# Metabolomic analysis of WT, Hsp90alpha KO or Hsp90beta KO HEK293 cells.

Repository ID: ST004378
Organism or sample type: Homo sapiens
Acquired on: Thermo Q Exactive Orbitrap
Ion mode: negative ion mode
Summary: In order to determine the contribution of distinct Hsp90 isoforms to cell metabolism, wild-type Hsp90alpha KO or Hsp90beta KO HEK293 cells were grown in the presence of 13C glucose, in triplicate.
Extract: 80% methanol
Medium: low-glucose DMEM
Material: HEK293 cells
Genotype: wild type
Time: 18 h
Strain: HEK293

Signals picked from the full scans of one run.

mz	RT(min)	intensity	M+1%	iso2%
372.164	4.91	3.8e4	-	-
87.045	4.93	2.4e5	-	-
188.093	4.93	1.6e5	10	-
230.140	4.93	5.0e4	-	-
250.010	4.93	4.5e4	-	-
248.013	4.95	1.2e5	-	-
249.063	4.95	4.4e4	-	-
275.032	4.97	6.8e4	-	-
246.171	4.97	3.8e4	-	-
274.037	4.97	3.3e4	-	-
112.987	4.97	3.0e4	-	-
176.039	4.99	1.1e5	-	-
272.057	4.99	9.3e4	-	-
294.039	4.99	3.9e4	-	-
212.036	5.01	5.9e4	-	-
148.044	5.04	5.0e4	-	-
227.140	5.04	4.7e4	-	-
178.051	5.06	1.6e5	-	-
150.948	5.19	3.2e4	-	-
146.966	5.30	2.6e5	-	-
134.895	5.30	9.5e4	-	-
119.031	5.32	4.4e4	-	-
257.078	5.34	1.7e5	14	-
270.942	5.34	2.8e4	-	-
304.940	5.36	4.0e4	-	-
186.113	5.43	4.2e4	-	-
305.055	5.43	3.8e4	-	-
146.028	5.45	1.1e5	-	-
175.072	5.45	3.1e4	-	-
117.056	5.51	3.7e5	5	-
164.058	5.51	3.3e4	-	-
227.087	5.54	8.3e4	-	-
119.030	5.56	4.5e4	-	-
265.094	5.58	1.3e5	-	-
203.002	5.62	4.1e4	-	-
134.074	5.64	4.6e4	-	-
252.101	5.64	3.0e4	-	-
360.128	5.66	4.3e4	-	-
130.988	5.66	3.7e4	-	-
237.035	5.66	2.9e4	-	-
276.145	5.68	2.1e5	13	-
358.148	5.68	1.7e5	17	-
202.108	5.68	1.4e5	-	-
147.066	5.68	8.8e4	-	-
231.019	5.68	3.3e4	-	-
336.083	5.68	3.1e4	-	-
158.119	5.70	2.5e5	9	-
172.134	5.70	2.0e5	10	-
232.155	5.70	1.2e5	-	-
334.104	5.70	6.1e4	-	-
344.132	5.70	3.3e4	-	-
216.124	5.73	1.5e5	-	-
298.127	5.73	3.5e4	-	-
155.032	5.75	1.9e5	-	-
144.103	5.75	7.5e4	-	-
142.996	5.75	6.3e4	-	-
279.039	5.75	3.0e4	-	-
243.062	5.79	3.8e4	-	-
187.109	5.81	4.2e4	-	-
135.012	5.85	6.2e4	-	-
195.087	5.87	2.0e5	-	-
154.071	5.87	3.4e4	-	-
151.061	5.89	1.9e5	-	-
308.074	5.94	1.1e5	-	-
327.081	5.94	1.0e5	-	-
409.084	5.94	4.6e4	-	-
291.083	5.94	4.6e4	-	-
177.023	5.94	4.0e4	-	-
385.040	5.94	2.9e4	-	-
127.001	5.96	3.7e5	-	-
202.987	5.98	1.1e5	-	-
161.082	6.00	5.1e4	-	-
227.087	6.02	1.2e5	-	-
167.066	6.02	4.8e4	-	-
204.971	6.07	1.2e5	-	-
258.984	6.07	4.6e4	-	-
234.976	6.07	4.0e4	-	-
238.968	6.07	3.2e4	-	-
365.031	6.09	9.6e4	-	-
274.962	6.09	8.2e4	-	-
352.105	6.09	5.3e4	-	-
217.119	6.09	3.5e4	-	-
340.987	6.09	3.3e4	-	-
236.992	6.09	3.1e4	-	-
262.955	6.09	2.9e4	-	-
246.981	6.11	1.6e5	-	-
447.035	6.11	4.7e4	-	-
284.991	6.11	4.6e4	-	-
285.026	6.11	3.0e4	-	-
359.015	6.13	3.5e4	-	-
271.105	6.13	2.9e4	-	-
299.006	6.15	3.0e5	9	-
118.970	6.15	1.0e5	-	-
132.982	6.15	7.3e4	-	-
356.965	6.15	5.7e4	-	-
176.072	6.15	5.3e4	-	-
209.004	6.15	3.8e4	-	-
320.971	6.15	3.5e4	-	-
387.026	6.15	3.2e4	-	-
116.973	6.18	3.1e5	-	-
181.009	6.18	3.1e5	-	-
99.006	6.18	2.6e5	-	-
283.029	6.18	1.9e5	17	-
305.023	6.18	9.2e4	-	-
187.010	6.18	7.4e4	-	-
176.981	6.18	6.1e4	-	-
338.999	6.18	5.9e4	-	-
155.002	6.20	2.5e5	-	-
192.958	6.20	1.3e5	-	-
468.199	6.20	7.5e4	29	-
463.012	6.20	5.0e4	-	-
286.974	6.20	4.8e4	-	-
345.015	6.20	4.5e4	-	-
198.976	6.20	4.3e4	-	-
280.978	6.20	4.0e4	-	-
421.002	6.20	3.3e4	-	-
117.929	6.20	3.0e4	-	-
224.023	6.20	3.0e4	-	-
116.929	6.22	2.7e5	-	-
143.991	6.22	1.6e5	-	-
381.009	6.22	1.4e5	-	-
263.012	6.22	9.8e4	-	-
256.996	6.22	8.4e4	-	-
134.895	6.22	5.6e4	-	-
242.080	6.22	3.8e4	-	-
226.083	6.22	3.7e4	-	-
146.966	6.24	2.1e5	-	-
328.984	6.24	6.3e4	-	-
219.977	6.24	4.5e4	-	-
194.956	6.24	4.4e4	-	-
122.022	6.28	4.6e4	-	-
119.030	6.28	4.4e4	-	-
247.001	6.28	3.7e4	-	-
147.045	6.33	1.7e5	-	-
244.026	6.33	4.6e4	-	-
217.025	6.33	3.3e4	-	-
184.005	6.33	3.0e4	-	-
129.019	6.35	2.2e5	-	-
259.113	6.35	8.4e4	-	-
187.109	6.35	6.7e4	-	-
470.089	6.35	3.7e4	-	-
253.093	6.37	8.8e4	-	-
280.021	6.37	3.1e4	-	-
249.992	6.37	2.9e4	-	-
277.047	6.39	7.1e4	-	-
380.019	6.39	5.4e4	-	-
486.067	6.39	4.9e4	-	-
272.125	6.39	3.9e4	-	-
240.496	6.39	3.4e4	-	-
362.053	6.39	2.9e4	-	-
253.002	6.39	2.9e4	-	-
103.040	6.41	3.1e5	-	-
164.063	6.41	2.0e5	-	-
404.064	6.41	1.6e5	19	-
117.066	6.41	1.1e5	-	-
164.062	6.41	1.1e5	-	-
411.141	6.41	9.2e4	-	-
368.070	6.41	5.5e4	-	-
274.037	6.41	4.5e4	-	-
119.031	6.41	4.1e4	-	-
186.846	6.41	3.6e4	-	-
161.056	6.41	3.5e4	-	-
90.011	6.41	3.0e4	-	-
386.036	6.41	2.9e4	-	-
200.048	6.41	2.9e4	-	-
322.061	6.43	3.2e5	16	-
388.086	6.43	9.9e4	-	-
509.121	6.43	8.2e4	-	-
119.031	6.43	4.4e4	-	-
329.151	6.43	3.7e4	-	-
591.127	6.43	3.7e4	-	-
282.039	6.43	3.5e4	-	-
80.975	6.43	3.3e4	-	-
186.842	6.43	3.0e4	-	-
351.132	6.45	3.4e5	21	-
222.030	6.45	3.1e5	11	25
328.078	6.45	2.7e5	15	-
306.083	6.45	2.0e5	21	13
248.054	6.45	1.6e5	-	-
165.069	6.45	1.5e5	-	-
249.049	6.45	1.5e5	-	-
286.067	6.45	1.4e5	-	-
232.059	6.45	1.2e5	-	-
433.135	6.45	9.5e4	-	-
427.118	6.45	8.7e4	-	-
280.050	6.45	6.4e4	-	-
304.033	6.45	5.9e4	-	-
410.081	6.45	5.3e4	-	-
227.080	6.45	4.2e4	-	-
493.144	6.45	4.1e4	-	-
260.059	6.45	4.1e4	-	-
314.062	6.45	3.4e4	-	-
204.064	6.47	3.2e5	11	-
148.049	6.47	6.1e4	-	-
298.016	6.47	5.6e4	-	-
352.039	6.47	5.2e4	-	-
412.143	6.47	3.8e4	-	-
145.221	6.47	2.9e4	-	-
262.049	6.49	7.8e4	-	-
364.042	6.49	3.1e4	-	-
